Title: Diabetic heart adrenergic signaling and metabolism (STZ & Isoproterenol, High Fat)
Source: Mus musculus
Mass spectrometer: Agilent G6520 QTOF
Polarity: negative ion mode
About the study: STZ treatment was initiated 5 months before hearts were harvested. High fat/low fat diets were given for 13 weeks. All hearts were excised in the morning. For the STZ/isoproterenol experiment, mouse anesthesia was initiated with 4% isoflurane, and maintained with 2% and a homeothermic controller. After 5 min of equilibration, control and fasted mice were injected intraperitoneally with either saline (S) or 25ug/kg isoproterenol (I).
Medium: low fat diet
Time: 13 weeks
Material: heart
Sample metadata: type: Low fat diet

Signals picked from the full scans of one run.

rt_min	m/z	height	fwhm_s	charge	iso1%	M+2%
25.88	380.883	8.2e2	25	-	-	-
25.88	228.997	7.3e2	35	-	-	-
25.90	352.840	1.0e3	78	-	-	-
25.92	412.805	9.4e2	47	-	-	-
25.95	257.910	2.2e3	179	-	-	-
25.95	350.842	9.0e2	55	-	-	-
26.00	116.950	1.5e3	28	-	-	-
26.02	155.936	1.6e3	256	-	-	-
26.03	311.891	1.0e3	42	-	-	-
26.03	313.890	9.4e2	83	-	-	-
26.05	447.983	1.3e3	11	-	-	-
26.05	176.033	8.2e2	20	-	-	-
26.07	335.884	1.6e3	60	-	-	-
26.08	474.821	1.5e3	120	-	-	-
26.08	380.888	9.6e2	23	-	-	-
26.10	433.275	7.4e2	10	-	-	-
26.12	983.960	1.0e3	37	-	-	-
26.15	330.898	1.0e3	9	-	-	-
26.18	397.846	1.1e3	44	-	-	-
26.20	338.878	1.3e3	53	-	-	-
26.27	440.852	1.3e3	79	1	32	-
26.27	260.905	1.2e3	108	-	-	-
26.30	276.916	8.3e2	44	-	-	-
26.31	198.942	2.3e3	358	-	-	-
26.31	338.881	9.9e2	13	-	-	-
26.31	380.886	7.5e2	23	-	-	-
26.35	370.849	1.0e3	32	-	-	-
26.35	293.876	9.8e2	60	-	-	-
26.35	230.902	7.3e2	23	-	-	-
26.36	116.953	1.3e3	59	-	-	-
26.38	314.889	1.2e3	67	-	-	-
26.40	330.897	1.0e3	19	-	-	-
26.41	312.891	2.6e3	262	-	-	-
26.41	366.870	1.1e3	66	-	-	-
26.45	332.842	8.6e2	30	-	-	-
26.45	380.881	7.4e2	15	-	-	-
26.48	196.891	1.9e3	90	-	-	-
26.48	574.282	8.8e2	16	-	-	-
26.48	440.850	8.7e2	34	-	-	-
26.50	473.261	1.1e3	15	-	-	-
